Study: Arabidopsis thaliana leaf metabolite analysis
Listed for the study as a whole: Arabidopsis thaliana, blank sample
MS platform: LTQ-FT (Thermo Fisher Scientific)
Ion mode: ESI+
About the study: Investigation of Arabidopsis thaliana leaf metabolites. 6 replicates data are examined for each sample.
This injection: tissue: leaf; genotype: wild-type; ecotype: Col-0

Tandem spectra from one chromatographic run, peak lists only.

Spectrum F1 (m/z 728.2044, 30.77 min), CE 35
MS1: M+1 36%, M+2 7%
mass: 331.1499, 383.0327, 390.9870, 516.2650, 516.8669, 524.7499, 542.5687, 543.5475, 544.4822, 562.6785, 677.7633, 678.4913, 695.7712
abundance: 0.42, 0.49, 0.22, 0.21, 1.00, 0.06, 0.07, 0.15, 0.85, 0.06, 0.15, 0.63, 0.10

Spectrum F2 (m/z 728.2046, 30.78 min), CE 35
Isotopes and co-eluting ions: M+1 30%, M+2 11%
mass: 331.1927, 383.1505, 391.0623, 516.1653, 516.8126, 524.7079, 542.8083, 543.5483, 544.3973, 562.5084, 677.5264, 678.4174, 695.6887
abundance: 0.41, 0.49, 0.22, 0.16, 1.00, 0.10, 0.08, 0.10, 0.90, 0.08, 0.06, 0.75, 0.09

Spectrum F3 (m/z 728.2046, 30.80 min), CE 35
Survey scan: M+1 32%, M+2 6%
mass: 331.1356, 383.0801, 391.1053, 516.2773, 516.8796, 524.5602, 542.3770, 543.2672, 544.4211, 562.5234, 677.3177, 678.4042, 695.8414
abundance: 0.34, 0.53, 0.22, 0.21, 1.00, 0.10, 0.05, 0.12, 0.94, 0.07, 0.04, 0.80, 0.10

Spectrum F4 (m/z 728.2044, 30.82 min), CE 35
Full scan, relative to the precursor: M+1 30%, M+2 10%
mass: 331.1245, 383.1183, 391.0366, 516.1271, 516.8461, 524.6190, 542.7544, 543.6492, 544.5109, 562.2513, 677.1814, 677.9910, 678.6500, 695.7639
abundance: 0.36, 0.51, 0.22, 0.18, 1.00, 0.08, 0.04, 0.19, 0.84, 0.04, 0.04, 0.20, 0.47, 0.06

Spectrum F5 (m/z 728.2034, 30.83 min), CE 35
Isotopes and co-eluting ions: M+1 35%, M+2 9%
mass: 331.0947, 383.1331, 390.9633, 516.7161, 524.6711, 542.8047, 543.4849, 544.3928, 562.5433, 677.7488, 678.5809, 695.9722
abundance: 0.28, 0.39, 0.20, 1.00, 0.09, 0.07, 0.03, 0.78, 0.05, 0.12, 0.47, 0.06

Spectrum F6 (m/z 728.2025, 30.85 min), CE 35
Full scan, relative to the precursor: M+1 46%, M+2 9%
mass: 275.1605, 331.1829, 383.0610, 390.9483, 516.2651, 516.9450, 524.6627, 542.3770, 544.4147, 562.6074, 677.8364, 678.6729, 695.6685
abundance: 0.03, 0.27, 0.46, 0.24, 0.26, 0.91, 0.08, 0.04, 1.00, 0.07, 0.20, 0.46, 0.10

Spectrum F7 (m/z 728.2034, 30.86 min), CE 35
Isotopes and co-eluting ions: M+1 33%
mass: 331.1205, 383.2001, 391.1309, 516.1590, 516.9535, 524.5614, 542.6997, 544.4095, 562.7157, 677.2487, 677.8760, 678.5104, 695.7009
abundance: 0.20, 0.40, 0.18, 0.12, 0.97, 0.08, 0.03, 1.00, 0.04, 0.06, 0.07, 0.54, 0.11

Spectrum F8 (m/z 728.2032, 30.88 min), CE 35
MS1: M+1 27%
mass: 331.0952, 383.2076, 391.0464, 516.2239, 516.8734, 524.7368, 542.0709, 543.0989, 544.4435, 562.4916, 677.6860, 678.4414, 695.7466
abundance: 0.18, 0.45, 0.23, 0.18, 1.00, 0.09, 0.03, 0.09, 0.97, 0.04, 0.07, 0.55, 0.14

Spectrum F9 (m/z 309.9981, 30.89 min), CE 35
mass: 177.1585, 202.0944, 204.1166, 208.1493, 209.1468, 244.0421, 245.0306, 246.0402, 247.1190, 267.0714, 267.9644, 281.1188, 281.9820, 283.0887
abundance: 0.08, 0.13, 0.22, 0.05, 0.10, 0.36, 0.20, 0.67, 0.20, 0.10, 0.61, 0.15, 1.00, 0.15

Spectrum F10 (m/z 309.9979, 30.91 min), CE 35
mass: 177.1221, 202.0372, 204.0851, 208.0211, 209.0906, 244.0040, 245.0421, 246.1064, 247.1458, 267.0731, 267.9465, 281.2399, 282.0199, 283.0279
abundance: 0.07, 0.11, 0.21, 0.06, 0.11, 0.38, 0.20, 0.64, 0.18, 0.11, 0.59, 0.16, 1.00, 0.12

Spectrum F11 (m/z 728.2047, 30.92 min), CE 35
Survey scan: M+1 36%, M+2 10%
mass: 331.1997, 383.2027, 390.9135, 516.7559, 524.4965, 542.3386, 544.3865, 562.5398, 677.2382, 678.4495, 695.9208
abundance: 0.07, 0.38, 0.20, 1.00, 0.08, 0.04, 0.91, 0.03, 0.06, 0.45, 0.10

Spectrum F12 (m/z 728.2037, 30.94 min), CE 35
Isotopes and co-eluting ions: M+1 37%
mass: 331.1364, 383.0633, 391.0280, 516.7831, 524.3835, 542.2204, 544.4222, 676.9697, 677.7422, 678.4200, 695.7831
abundance: 0.05, 0.31, 0.14, 1.00, 0.06, 0.04, 0.88, 0.03, 0.09, 0.41, 0.12

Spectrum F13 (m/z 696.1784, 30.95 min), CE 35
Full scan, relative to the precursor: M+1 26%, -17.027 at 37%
mass: 383.0800, 384.1128, 390.9870, 516.7583, 517.9177, 524.6401, 543.3768, 544.4729, 678.5649
abundance: 0.52, 0.04, 0.14, 1.00, 0.04, 0.04, 0.10, 0.45, 0.04

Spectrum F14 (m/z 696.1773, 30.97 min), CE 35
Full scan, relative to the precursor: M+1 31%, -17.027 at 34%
mass: 383.0380, 391.0260, 516.7220, 517.9395, 524.6723, 542.7763, 543.6862, 544.4998, 678.6315
abundance: 0.56, 0.16, 1.00, 0.04, 0.04, 0.04, 0.08, 0.44, 0.04

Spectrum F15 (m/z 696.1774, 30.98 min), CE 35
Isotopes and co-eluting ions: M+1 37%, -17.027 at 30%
mass: 383.0872, 384.1042, 390.9593, 516.0920, 516.8204, 517.8964, 524.6228, 542.4451, 543.2289, 544.3318, 678.6725
abundance: 0.60, 0.04, 0.17, 0.09, 1.00, 0.06, 0.06, 0.03, 0.05, 0.53, 0.04

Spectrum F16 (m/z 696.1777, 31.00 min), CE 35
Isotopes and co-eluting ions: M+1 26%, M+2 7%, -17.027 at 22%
mass: 383.1256, 384.2967, 391.0636, 516.2708, 516.8786, 517.9401, 524.5151, 542.5919, 544.3483, 678.1600
abundance: 0.67, 0.04, 0.15, 0.20, 1.00, 0.04, 0.06, 0.04, 0.62, 0.06

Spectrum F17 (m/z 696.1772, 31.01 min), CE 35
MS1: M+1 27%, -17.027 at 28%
mass: 383.1023, 391.1190, 516.7607, 517.8052, 524.5251, 544.3026, 678.7340
abundance: 0.56, 0.15, 1.00, 0.04, 0.05, 0.56, 0.03

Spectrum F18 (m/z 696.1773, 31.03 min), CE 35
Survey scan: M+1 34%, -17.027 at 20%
mass: 383.1241, 390.9809, 516.7731, 517.9132, 524.6481, 544.3485, 678.6445
abundance: 0.56, 0.14, 1.00, 0.05, 0.05, 0.56, 0.03

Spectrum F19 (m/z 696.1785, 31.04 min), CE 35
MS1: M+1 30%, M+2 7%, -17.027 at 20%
mass: 383.0443, 391.0422, 516.7259, 517.8259, 524.6846, 543.1844, 544.3763, 678.4898
abundance: 0.53, 0.17, 1.00, 0.03, 0.06, 0.05, 0.51, 0.04

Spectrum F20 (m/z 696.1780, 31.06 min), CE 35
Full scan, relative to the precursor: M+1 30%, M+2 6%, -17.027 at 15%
mass: 383.1118, 384.1916, 390.9584, 516.2058, 516.8783, 517.8901, 524.2928, 542.6304, 543.5391, 544.4818, 678.5434
abundance: 0.68, 0.05, 0.22, 0.18, 1.00, 0.06, 0.05, 0.05, 0.10, 0.61, 0.06

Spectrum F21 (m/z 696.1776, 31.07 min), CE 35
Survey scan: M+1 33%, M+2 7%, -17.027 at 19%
mass: 383.1072, 384.1541, 390.9904, 516.1819, 516.8219, 517.8733, 524.5768, 542.9515, 543.5786, 544.4556, 678.4619
abundance: 0.61, 0.04, 0.23, 0.12, 1.00, 0.05, 0.08, 0.05, 0.07, 0.63, 0.05

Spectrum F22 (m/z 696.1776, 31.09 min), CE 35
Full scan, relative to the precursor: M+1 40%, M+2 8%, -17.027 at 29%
mass: 383.0859, 391.0075, 516.7493, 517.9185, 524.8470, 544.2516, 678.3986
abundance: 0.52, 0.19, 1.00, 0.05, 0.04, 0.63, 0.05

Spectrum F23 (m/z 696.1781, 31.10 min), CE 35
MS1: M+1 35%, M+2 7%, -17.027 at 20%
mass: 373.1568, 383.1268, 384.1974, 391.0510, 516.2682, 516.8702, 517.9491, 524.5114, 543.2875, 544.4788, 678.5836
abundance: 0.03, 0.64, 0.03, 0.24, 0.18, 1.00, 0.05, 0.09, 0.11, 0.65, 0.07

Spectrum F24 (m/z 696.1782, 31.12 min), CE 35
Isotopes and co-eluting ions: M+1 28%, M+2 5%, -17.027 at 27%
mass: 383.0718, 391.0073, 516.7704, 517.8953, 524.7068, 543.3986, 544.4910, 678.3907
abundance: 0.59, 0.25, 1.00, 0.05, 0.09, 0.10, 0.65, 0.06

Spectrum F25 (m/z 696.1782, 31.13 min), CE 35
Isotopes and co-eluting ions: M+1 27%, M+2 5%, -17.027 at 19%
mass: 275.1204, 383.1268, 384.1434, 390.9796, 411.2764, 516.2554, 516.8747, 517.9863, 524.4978, 543.4352, 544.5370, 678.4371
abundance: 0.03, 0.63, 0.03, 0.37, 0.04, 0.22, 1.00, 0.05, 0.14, 0.11, 0.72, 0.06

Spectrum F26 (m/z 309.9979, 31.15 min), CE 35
mass: 177.0764, 202.0658, 204.0769, 208.1916, 209.1680, 244.0387, 245.0795, 246.0240, 247.0278, 267.2484, 267.9492, 281.0497, 282.0141, 283.1210
abundance: 0.07, 0.13, 0.18, 0.07, 0.09, 0.34, 0.18, 0.65, 0.15, 0.10, 0.62, 0.15, 1.00, 0.14

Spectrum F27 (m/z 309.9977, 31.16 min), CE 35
mass: 202.0323, 203.9889, 208.0478, 209.0486, 244.0643, 245.0367, 246.0367, 247.0579, 267.1316, 267.9472, 280.0256, 281.1554, 282.0113, 283.0171
abundance: 0.17, 0.27, 0.09, 0.12, 0.47, 0.25, 0.71, 0.21, 0.11, 0.75, 0.08, 0.20, 1.00, 0.13

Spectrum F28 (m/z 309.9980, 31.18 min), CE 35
mass: 177.1098, 201.9764, 203.9934, 208.1351, 209.0967, 244.0487, 245.0884, 246.0676, 247.1093, 266.8913, 267.9500, 281.0712, 282.0198, 283.1321
abundance: 0.06, 0.14, 0.20, 0.06, 0.10, 0.36, 0.18, 0.65, 0.15, 0.09, 0.66, 0.16, 1.00, 0.12

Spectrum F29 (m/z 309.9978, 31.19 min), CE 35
mass: 175.0100, 201.9591, 203.9905, 208.1637, 209.1475, 244.0147, 245.0949, 246.1104, 247.0663, 267.9105, 268.9543, 281.1791, 282.0190, 282.9864
abundance: 0.06, 0.11, 0.19, 0.06, 0.10, 0.37, 0.25, 0.69, 0.18, 0.62, 0.06, 0.18, 1.00, 0.12

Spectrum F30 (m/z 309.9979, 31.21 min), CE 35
mass: 177.1385, 202.0323, 204.1128, 209.1343, 244.0694, 245.0387, 246.0824, 247.0915, 267.1094, 267.9371, 279.9013, 280.9805, 281.9580, 283.0059
abundance: 0.08, 0.17, 0.22, 0.11, 0.37, 0.19, 0.61, 0.16, 0.10, 0.57, 0.09, 0.15, 1.00, 0.09

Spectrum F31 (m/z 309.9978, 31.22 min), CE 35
mass: 177.0279, 202.0865, 203.9916, 209.1482, 244.0649, 245.0722, 246.0270, 247.0979, 266.9618, 267.9261, 268.9530, 281.0313, 282.0214, 283.1421
abundance: 0.09, 0.13, 0.20, 0.08, 0.33, 0.20, 0.60, 0.17, 0.08, 0.54, 0.07, 0.12, 1.00, 0.12

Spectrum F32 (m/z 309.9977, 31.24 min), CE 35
mass: 175.0946, 177.1223, 202.0570, 204.0749, 209.0924, 244.0131, 245.0947, 246.0433, 247.0249, 267.2173, 267.9600, 280.9680, 282.0135, 283.0764
abundance: 0.05, 0.07, 0.14, 0.20, 0.09, 0.35, 0.23, 0.60, 0.17, 0.10, 0.60, 0.13, 1.00, 0.12

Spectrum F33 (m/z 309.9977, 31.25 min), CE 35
mass: 202.0171, 204.1183, 208.0254, 209.1343, 244.0416, 245.0579, 246.0539, 247.0426, 267.0820, 267.9041, 279.9509, 280.9886, 281.9581, 283.0607
abundance: 0.16, 0.24, 0.06, 0.11, 0.40, 0.22, 0.69, 0.18, 0.12, 0.57, 0.11, 0.15, 1.00, 0.15

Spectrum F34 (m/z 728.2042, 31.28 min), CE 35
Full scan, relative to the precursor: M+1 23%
mass: 271.2341, 331.1089, 383.1002, 544.5886, 678.5028
abundance: 0.03, 1.00, 0.04, 0.22, 0.10

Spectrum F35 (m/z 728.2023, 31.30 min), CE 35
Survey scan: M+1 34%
mass: 271.1938, 299.0372, 331.1242, 383.2014, 543.9574, 544.7102, 678.5530
abundance: 0.03, 0.03, 1.00, 0.05, 0.06, 0.20, 0.12

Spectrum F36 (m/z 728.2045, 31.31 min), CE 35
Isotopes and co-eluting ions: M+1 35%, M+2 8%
mass: 271.0303, 299.0594, 331.0857, 383.0429, 543.7864, 544.6354, 678.5952
abundance: 0.03, 0.03, 1.00, 0.04, 0.05, 0.22, 0.12

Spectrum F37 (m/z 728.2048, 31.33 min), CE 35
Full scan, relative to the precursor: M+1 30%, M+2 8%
mass: 271.1796, 331.1213, 383.1574, 544.6638, 678.5256
abundance: 0.03, 1.00, 0.04, 0.21, 0.11

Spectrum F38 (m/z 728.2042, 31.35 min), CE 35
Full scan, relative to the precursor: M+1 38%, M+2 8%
mass: 271.1604, 331.0726, 383.2157, 543.9532, 544.6595, 677.7682, 678.5491
abundance: 0.04, 1.00, 0.04, 0.05, 0.23, 0.03, 0.13

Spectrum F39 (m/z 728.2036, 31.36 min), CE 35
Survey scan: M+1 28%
mass: 331.0999, 383.0829, 543.9076, 544.6702, 678.4323
abundance: 1.00, 0.05, 0.06, 0.23, 0.14

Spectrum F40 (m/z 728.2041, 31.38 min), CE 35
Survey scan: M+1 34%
mass: 299.0878, 331.0471, 383.1332, 544.5811, 678.4918
abundance: 0.04, 1.00, 0.04, 0.24, 0.12

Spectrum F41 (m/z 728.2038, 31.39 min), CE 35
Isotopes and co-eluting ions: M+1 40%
mass: 331.0908, 383.1751, 543.8423, 544.6884, 678.6282
abundance: 1.00, 0.04, 0.05, 0.21, 0.12

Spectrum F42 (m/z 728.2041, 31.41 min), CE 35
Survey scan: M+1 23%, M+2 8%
mass: 271.1901, 331.0844, 383.1486, 544.5957, 678.4727
abundance: 0.03, 1.00, 0.03, 0.24, 0.13

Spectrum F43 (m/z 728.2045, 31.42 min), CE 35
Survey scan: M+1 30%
mass: 271.2235, 331.1282, 383.2251, 543.9821, 544.8093, 677.8531, 678.5740
abundance: 0.03, 1.00, 0.04, 0.09, 0.22, 0.05, 0.14

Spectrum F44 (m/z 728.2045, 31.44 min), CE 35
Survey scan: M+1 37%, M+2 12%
mass: 331.1244, 383.1931, 543.7573, 544.6063, 677.7155, 678.5178
abundance: 1.00, 0.04, 0.03, 0.25, 0.03, 0.15

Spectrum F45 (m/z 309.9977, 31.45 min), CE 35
mass: 202.0326, 204.0418, 208.2530, 209.1584, 244.1210, 245.1445, 246.0752, 247.1143, 267.0953, 267.9853, 280.0049, 281.1764, 282.0142, 283.0894
abundance: 0.17, 0.22, 0.09, 0.11, 0.47, 0.27, 0.70, 0.19, 0.11, 0.61, 0.19, 0.23, 1.00, 0.12

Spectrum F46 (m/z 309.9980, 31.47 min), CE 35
mass: 177.0535, 202.0520, 203.9759, 209.0837, 244.0233, 245.0616, 246.0756, 247.0768, 267.1904, 267.9019, 279.9486, 280.9865, 281.9497, 283.0171
abundance: 0.07, 0.20, 0.19, 0.10, 0.38, 0.22, 0.65, 0.14, 0.11, 0.63, 0.12, 0.16, 1.00, 0.13

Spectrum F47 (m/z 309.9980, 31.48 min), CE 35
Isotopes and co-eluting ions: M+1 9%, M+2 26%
mass: 177.0136, 202.0006, 204.0097, 209.0514, 244.0409, 245.0656, 246.0790, 247.1970, 266.9685, 267.9304, 279.9402, 281.0787, 281.9874, 283.1141
abundance: 0.07, 0.16, 0.22, 0.08, 0.37, 0.24, 0.65, 0.16, 0.09, 0.64, 0.08, 0.18, 1.00, 0.13

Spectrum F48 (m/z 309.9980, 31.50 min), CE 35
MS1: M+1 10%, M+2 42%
mass: 177.1565, 202.0393, 204.0977, 209.0633, 244.0738, 245.1616, 246.1062, 247.1670, 266.8966, 267.8895, 269.0250, 281.2418, 282.0391, 282.9731
abundance: 0.06, 0.13, 0.19, 0.08, 0.34, 0.22, 0.64, 0.18, 0.06, 0.59, 0.06, 0.19, 1.00, 0.12

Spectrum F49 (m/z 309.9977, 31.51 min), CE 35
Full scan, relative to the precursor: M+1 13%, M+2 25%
mass: 175.0722, 177.0923, 202.1071, 204.0775, 209.1116, 244.0289, 245.0099, 246.0167, 247.0069, 267.8450, 268.8993, 281.1870, 282.0075, 283.1153
abundance: 0.05, 0.06, 0.13, 0.22, 0.08, 0.33, 0.19, 0.70, 0.17, 0.72, 0.06, 0.14, 1.00, 0.09

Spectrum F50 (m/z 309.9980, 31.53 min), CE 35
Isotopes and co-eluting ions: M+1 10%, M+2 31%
mass: 177.1156, 202.0160, 204.0927, 209.1608, 210.1877, 244.0600, 245.1172, 246.0589, 247.0348, 267.3303, 267.9609, 280.9939, 281.9549, 283.0989
abundance: 0.09, 0.14, 0.21, 0.11, 0.07, 0.36, 0.26, 0.69, 0.18, 0.11, 0.70, 0.15, 1.00, 0.11

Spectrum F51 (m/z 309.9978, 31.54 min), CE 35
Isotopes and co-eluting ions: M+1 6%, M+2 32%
mass: 177.1188, 202.0618, 204.0932, 208.1075, 209.0914, 244.0284, 245.0576, 246.0317, 247.0346, 267.1263, 267.9316, 280.9997, 281.9490, 283.0832
abundance: 0.08, 0.15, 0.21, 0.07, 0.10, 0.37, 0.21, 0.66, 0.16, 0.11, 0.62, 0.14, 1.00, 0.15

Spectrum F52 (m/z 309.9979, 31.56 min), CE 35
mass: 177.1356, 202.0455, 204.0921, 208.0133, 209.0402, 244.0675, 245.0380, 246.0141, 247.0408, 267.1742, 268.0020, 281.1563, 282.0472, 283.0895
abundance: 0.07, 0.13, 0.20, 0.08, 0.08, 0.35, 0.21, 0.71, 0.15, 0.12, 0.57, 0.16, 1.00, 0.11

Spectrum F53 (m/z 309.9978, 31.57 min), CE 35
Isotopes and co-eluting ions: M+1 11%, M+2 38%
mass: 177.0899, 201.9698, 203.9534, 208.2475, 209.2414, 244.0254, 245.0285, 246.0169, 247.0266, 267.1141, 267.9465, 281.1216, 282.0111, 283.0851
abundance: 0.06, 0.13, 0.23, 0.06, 0.08, 0.38, 0.25, 0.63, 0.16, 0.07, 0.62, 0.19, 1.00, 0.11

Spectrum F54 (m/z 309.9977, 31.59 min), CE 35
mass: 177.0377, 202.0754, 204.0993, 209.0338, 244.0484, 245.0820, 246.0880, 247.0878, 266.8816, 267.9635, 268.9623, 281.2569, 282.0169, 283.1176
abundance: 0.08, 0.12, 0.21, 0.08, 0.35, 0.25, 0.71, 0.17, 0.10, 0.65, 0.08, 0.24, 1.00, 0.13

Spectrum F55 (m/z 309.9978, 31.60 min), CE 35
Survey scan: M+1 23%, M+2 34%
mass: 177.1057, 202.0509, 203.9940, 209.0932, 244.0979, 245.1199, 246.0536, 247.0307, 267.0598, 267.9632, 280.0436, 281.1831, 282.0423, 283.1019
abundance: 0.09, 0.17, 0.21, 0.11, 0.41, 0.24, 0.67, 0.16, 0.11, 0.64, 0.08, 0.17, 1.00, 0.13

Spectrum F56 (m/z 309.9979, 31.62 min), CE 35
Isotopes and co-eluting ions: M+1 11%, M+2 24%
mass: 177.0379, 201.9935, 204.1066, 209.1357, 210.1516, 244.0861, 245.0880, 246.1067, 247.1040, 267.0771, 267.9312, 281.2703, 281.9977, 283.1015
abundance: 0.05, 0.12, 0.20, 0.09, 0.06, 0.39, 0.27, 0.63, 0.16, 0.07, 0.62, 0.20, 1.00, 0.11

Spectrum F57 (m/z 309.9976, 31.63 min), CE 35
mass: 177.0935, 202.0747, 204.0811, 209.0724, 210.0765, 244.0491, 245.0637, 246.0299, 247.0679, 267.0314, 267.9402, 280.9767, 282.0030, 283.0695
abundance: 0.06, 0.12, 0.20, 0.10, 0.07, 0.38, 0.23, 0.61, 0.20, 0.08, 0.59, 0.14, 1.00, 0.11

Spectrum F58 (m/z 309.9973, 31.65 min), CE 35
mass: 177.0223, 202.0550, 204.1079, 208.0772, 209.0771, 244.0699, 245.0598, 246.0740, 247.1444, 267.1689, 268.0000, 281.0567, 282.0370, 283.1024
abundance: 0.07, 0.12, 0.21, 0.06, 0.10, 0.33, 0.20, 0.63, 0.18, 0.07, 0.60, 0.12, 1.00, 0.13

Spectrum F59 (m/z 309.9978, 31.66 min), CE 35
mass: 176.9998, 202.0714, 204.0331, 209.1334, 243.9999, 245.0579, 246.0002, 247.0406, 267.0393, 268.0305, 268.9633, 281.1513, 282.0015, 283.0714
abundance: 0.10, 0.12, 0.23, 0.11, 0.34, 0.19, 0.67, 0.21, 0.10, 0.63, 0.08, 0.18, 1.00, 0.12

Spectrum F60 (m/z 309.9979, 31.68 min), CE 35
mass: 177.0419, 202.0626, 204.0887, 209.1617, 244.0038, 245.0621, 246.0501, 247.0804, 267.1335, 267.9498, 269.0487, 281.1780, 282.0285, 283.0488
abundance: 0.08, 0.16, 0.24, 0.09, 0.37, 0.27, 0.70, 0.23, 0.12, 0.62, 0.07, 0.21, 1.00, 0.13

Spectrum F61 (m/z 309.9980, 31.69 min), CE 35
mass: 177.0726, 201.9777, 203.9944, 209.1763, 243.9985, 245.0338, 246.0606, 247.0809, 266.9656, 268.0132, 268.8901, 281.1758, 282.0098, 283.0469
abundance: 0.09, 0.11, 0.18, 0.07, 0.36, 0.23, 0.66, 0.19, 0.06, 0.58, 0.08, 0.15, 1.00, 0.10

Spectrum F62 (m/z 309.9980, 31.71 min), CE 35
mass: 177.1553, 202.1234, 204.0341, 208.1606, 209.0924, 244.0351, 245.0819, 246.0552, 247.0239, 267.1146, 267.9431, 281.0196, 282.0291, 283.0489
abundance: 0.07, 0.11, 0.20, 0.07, 0.08, 0.31, 0.20, 0.63, 0.17, 0.09, 0.50, 0.18, 1.00, 0.12

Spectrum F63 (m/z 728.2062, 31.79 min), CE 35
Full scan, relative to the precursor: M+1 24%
mass: 331.1418, 383.1354, 391.0560, 516.1918, 516.8956, 524.7689, 542.9296, 544.4072, 558.7167, 562.5940, 677.7418, 678.5434, 695.9462
abundance: 0.81, 0.28, 0.15, 0.07, 0.50, 0.05, 0.05, 0.72, 0.06, 0.12, 0.13, 1.00, 0.05

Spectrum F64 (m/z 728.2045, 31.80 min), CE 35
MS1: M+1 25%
mass: 331.0703, 383.1096, 391.0982, 516.7470, 524.5374, 543.4994, 544.5062, 558.4138, 562.4976, 678.4961, 695.1409, 695.7642
abundance: 0.65, 0.22, 0.14, 0.52, 0.05, 0.08, 0.54, 0.04, 0.14, 1.00, 0.03, 0.04

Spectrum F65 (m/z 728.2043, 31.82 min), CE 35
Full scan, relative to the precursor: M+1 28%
mass: 331.0502, 383.0498, 391.0343, 516.3486, 516.9587, 524.5098, 543.5853, 544.5513, 562.4816, 677.9049, 678.6821, 695.7948
abundance: 0.72, 0.30, 0.14, 0.18, 0.41, 0.08, 0.09, 0.61, 0.16, 0.16, 1.00, 0.05

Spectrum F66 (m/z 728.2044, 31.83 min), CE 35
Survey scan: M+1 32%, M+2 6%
mass: 331.0873, 383.1474, 391.0077, 516.8105, 524.1387, 524.9022, 543.7104, 544.5247, 561.9756, 562.7048, 677.8474, 678.6646, 695.7141
abundance: 0.73, 0.23, 0.13, 0.62, 0.03, 0.04, 0.15, 0.65, 0.05, 0.13, 0.21, 1.00, 0.08

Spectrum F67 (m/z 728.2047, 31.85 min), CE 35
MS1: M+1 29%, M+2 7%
mass: 331.1223, 383.0826, 391.0202, 516.1765, 516.8250, 524.5369, 542.9403, 544.0983, 544.7550, 561.9508, 562.6990, 678.0432, 678.8021, 695.6122
abundance: 0.76, 0.28, 0.18, 0.08, 0.54, 0.05, 0.08, 0.47, 0.34, 0.04, 0.13, 0.42, 1.00, 0.08

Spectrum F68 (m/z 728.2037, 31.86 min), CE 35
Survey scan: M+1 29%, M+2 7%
mass: 331.0703, 383.0968, 391.0959, 516.1833, 516.8220, 524.4999, 543.4213, 544.4319, 561.9437, 562.6718, 677.6962, 678.6333, 695.6663
abundance: 0.65, 0.22, 0.15, 0.06, 0.46, 0.06, 0.05, 0.62, 0.04, 0.10, 0.15, 1.00, 0.05

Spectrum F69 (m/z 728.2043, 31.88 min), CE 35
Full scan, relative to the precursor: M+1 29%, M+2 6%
mass: 331.0518, 383.0544, 391.0190, 516.7270, 524.1375, 524.7790, 543.0104, 543.6511, 544.4572, 562.0330, 562.7287, 678.0114, 678.7212, 695.9301
abundance: 0.76, 0.29, 0.20, 0.72, 0.03, 0.07, 0.08, 0.05, 0.79, 0.06, 0.15, 0.44, 1.00, 0.06

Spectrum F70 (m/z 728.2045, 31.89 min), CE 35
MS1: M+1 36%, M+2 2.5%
mass: 331.0458, 383.1518, 391.0564, 516.1591, 516.8162, 524.5754, 542.9888, 543.8915, 544.6112, 562.1298, 562.8203, 678.0028, 678.7423, 695.7230
abundance: 0.68, 0.26, 0.15, 0.08, 0.54, 0.06, 0.05, 0.19, 0.54, 0.05, 0.12, 0.33, 1.00, 0.06

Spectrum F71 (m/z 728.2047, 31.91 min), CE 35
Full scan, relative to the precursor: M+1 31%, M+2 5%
mass: 331.1094, 383.1882, 391.1764, 516.1973, 516.9128, 524.6798, 543.9032, 544.7665, 562.6206, 678.0023, 678.6613, 695.7731
abundance: 0.63, 0.24, 0.16, 0.06, 0.54, 0.06, 0.25, 0.44, 0.12, 0.34, 1.00, 0.07

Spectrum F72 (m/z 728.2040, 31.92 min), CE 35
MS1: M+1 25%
mass: 331.1060, 383.1196, 391.0243, 516.1432, 516.8845, 524.7157, 542.9142, 544.3751, 562.5194, 677.9859, 678.6808, 695.7280
abundance: 0.67, 0.26, 0.17, 0.07, 0.57, 0.05, 0.03, 0.73, 0.14, 0.28, 1.00, 0.06

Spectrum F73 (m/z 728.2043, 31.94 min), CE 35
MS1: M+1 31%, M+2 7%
mass: 331.2238, 383.1487, 391.0828, 516.2753, 516.9426, 524.4916, 543.2327, 544.4948, 562.3815, 563.0190, 677.9489, 678.6132, 695.7234
abundance: 0.68, 0.23, 0.13, 0.13, 0.54, 0.08, 0.03, 0.70, 0.10, 0.05, 0.25, 1.00, 0.05

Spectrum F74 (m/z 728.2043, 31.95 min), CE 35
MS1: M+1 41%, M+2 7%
mass: 331.1098, 383.1313, 390.9794, 516.8019, 524.4764, 542.6972, 543.6142, 544.6459, 562.5160, 678.0038, 678.6749, 695.8947
abundance: 0.77, 0.24, 0.17, 0.67, 0.05, 0.04, 0.13, 0.64, 0.17, 0.31, 1.00, 0.05

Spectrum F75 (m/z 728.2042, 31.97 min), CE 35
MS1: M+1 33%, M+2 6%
mass: 331.0812, 383.0657, 391.0801, 516.7640, 524.7953, 542.8744, 543.9792, 544.6547, 562.6786, 677.9608, 678.6118, 695.4117
abundance: 0.67, 0.27, 0.13, 0.65, 0.06, 0.05, 0.25, 0.45, 0.18, 0.21, 1.00, 0.04

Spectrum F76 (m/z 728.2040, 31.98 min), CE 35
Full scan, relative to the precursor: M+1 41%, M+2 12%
mass: 331.2012, 383.1057, 391.0545, 516.2192, 516.9503, 524.7067, 542.8925, 544.4249, 562.6547, 677.9077, 678.6525, 695.8388
abundance: 0.68, 0.32, 0.18, 0.14, 0.57, 0.07, 0.04, 0.69, 0.10, 0.21, 1.00, 0.06

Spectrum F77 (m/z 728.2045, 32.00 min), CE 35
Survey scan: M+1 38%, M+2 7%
mass: 331.1903, 383.1002, 390.9736, 516.8353, 524.6422, 542.3862, 543.0338, 543.6350, 544.5378, 562.5996, 677.9732, 678.6453, 695.2819
abundance: 0.85, 0.38, 0.20, 0.92, 0.10, 0.05, 0.05, 0.16, 0.80, 0.13, 0.37, 1.00, 0.04

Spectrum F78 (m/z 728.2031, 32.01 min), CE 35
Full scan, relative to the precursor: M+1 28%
mass: 331.1296, 383.1228, 390.9464, 516.2195, 516.8632, 524.4849, 542.6912, 543.5594, 544.4810, 562.5706, 677.1486, 678.0005, 678.7031, 695.6075
abundance: 0.73, 0.38, 0.17, 0.16, 0.78, 0.08, 0.03, 0.12, 0.78, 0.17, 0.04, 0.24, 1.00, 0.06

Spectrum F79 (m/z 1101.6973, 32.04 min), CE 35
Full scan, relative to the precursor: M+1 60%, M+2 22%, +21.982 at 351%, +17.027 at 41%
mass: 339.1240, 485.3020, 486.2732, 607.2341, 647.2942, 648.3443, 665.2896, 666.3209, 891.3407, 892.4038, 1043.4387, 1044.4967, 1083.5029, 1084.5167
abundance: 0.06, 0.12, 0.11, 0.09, 0.22, 0.08, 1.00, 0.24, 0.06, 0.16, 0.35, 0.09, 0.26, 0.10

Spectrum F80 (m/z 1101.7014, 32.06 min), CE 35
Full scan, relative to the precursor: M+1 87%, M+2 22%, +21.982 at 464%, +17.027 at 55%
mass: 339.2051, 485.3446, 486.3282, 607.2842, 647.3660, 648.3818, 665.2418, 666.2673, 891.4739, 892.3745, 1043.4088, 1044.5637, 1083.6139, 1084.6735
abundance: 0.05, 0.14, 0.08, 0.08, 0.24, 0.07, 1.00, 0.28, 0.07, 0.10, 0.34, 0.07, 0.23, 0.10

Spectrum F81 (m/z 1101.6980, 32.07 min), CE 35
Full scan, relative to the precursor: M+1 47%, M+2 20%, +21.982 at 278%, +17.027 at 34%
mass: 485.2882, 486.2302, 504.3045, 607.2264, 647.2336, 648.2333, 665.2653, 666.2710, 834.2234, 892.3427, 1043.4290, 1044.5065, 1083.6748, 1084.6780
abundance: 0.13, 0.09, 0.05, 0.09, 0.20, 0.07, 1.00, 0.24, 0.06, 0.13, 0.28, 0.06, 0.25, 0.08

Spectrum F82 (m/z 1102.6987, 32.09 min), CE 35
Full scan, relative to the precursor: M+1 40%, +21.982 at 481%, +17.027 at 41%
mass: 485.2817, 486.2474, 607.2969, 647.2935, 648.3572, 665.2167, 666.2489, 667.3268, 892.4407, 893.3611, 1043.3668, 1044.4060, 1083.4299, 1084.5250
abundance: 0.14, 0.12, 0.08, 0.21, 0.07, 1.00, 0.32, 0.06, 0.15, 0.08, 0.33, 0.19, 0.16, 0.11

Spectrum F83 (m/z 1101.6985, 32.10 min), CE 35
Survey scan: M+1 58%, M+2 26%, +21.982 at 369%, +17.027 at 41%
mass: 339.1335, 485.2440, 486.2776, 607.2561, 647.2666, 648.2748, 665.2886, 666.3178, 891.3973, 892.3567, 1043.4088, 1044.5792, 1083.6182, 1084.7419
abundance: 0.05, 0.12, 0.09, 0.10, 0.23, 0.07, 1.00, 0.29, 0.05, 0.13, 0.33, 0.07, 0.19, 0.07

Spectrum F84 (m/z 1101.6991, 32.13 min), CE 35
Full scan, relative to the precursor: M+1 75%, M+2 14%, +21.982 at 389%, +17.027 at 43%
mass: 485.2916, 486.2607, 607.3085, 647.3088, 648.2885, 665.2646, 666.2384, 745.1826, 891.6550, 892.3866, 1043.3965, 1044.4570, 1083.5302, 1084.5603
abundance: 0.14, 0.13, 0.09, 0.24, 0.09, 1.00, 0.31, 0.05, 0.05, 0.11, 0.33, 0.05, 0.24, 0.12

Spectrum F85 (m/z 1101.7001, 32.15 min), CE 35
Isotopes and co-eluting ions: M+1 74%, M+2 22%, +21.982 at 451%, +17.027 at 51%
mass: 485.2660, 486.1978, 504.2141, 607.4062, 632.4022, 647.2731, 648.3733, 665.2554, 666.2175, 892.3225, 1043.4200, 1044.3815, 1083.6554, 1084.7374
abundance: 0.11, 0.12, 0.05, 0.08, 0.05, 0.22, 0.05, 1.00, 0.24, 0.10, 0.32, 0.09, 0.21, 0.11

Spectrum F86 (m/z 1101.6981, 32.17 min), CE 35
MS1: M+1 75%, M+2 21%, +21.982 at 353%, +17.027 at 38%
mass: 485.3156, 486.2072, 607.3070, 647.2465, 648.2041, 665.2515, 666.3950, 859.3175, 891.2980, 892.3489, 1043.4434, 1044.5830, 1083.6809, 1084.6560
abundance: 0.13, 0.09, 0.12, 0.21, 0.06, 1.00, 0.27, 0.05, 0.06, 0.13, 0.30, 0.07, 0.20, 0.11

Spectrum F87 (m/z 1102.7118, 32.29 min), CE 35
mass: 485.2260, 486.1989, 607.2865, 647.2717, 648.1962, 665.2422, 666.3054, 859.3942, 892.4105, 893.3787, 1043.4644, 1044.4283, 1083.5133, 1084.5684
abundance: 0.10, 0.09, 0.09, 0.19, 0.07, 1.00, 0.29, 0.07, 0.14, 0.08, 0.31, 0.16, 0.21, 0.17

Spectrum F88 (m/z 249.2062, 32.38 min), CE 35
mass: 101.1291, 115.0172, 173.0379, 174.1009, 175.1183, 231.1020
abundance: 0.05, 0.27, 1.00, 0.06, 0.06, 0.06

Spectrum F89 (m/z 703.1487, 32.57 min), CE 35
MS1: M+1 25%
mass: 207.1198, 229.1639, 363.0019, 586.6978
abundance: 0.04, 0.12, 1.00, 0.04

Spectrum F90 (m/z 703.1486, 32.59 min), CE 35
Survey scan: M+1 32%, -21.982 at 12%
mass: 207.0467, 229.1693, 363.0193, 530.8246, 586.6708
abundance: 0.04, 0.11, 1.00, 0.04, 0.03

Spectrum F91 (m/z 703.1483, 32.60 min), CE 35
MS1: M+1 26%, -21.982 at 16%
mass: 207.1779, 229.0957, 363.0277, 530.7560
abundance: 0.03, 0.10, 1.00, 0.04
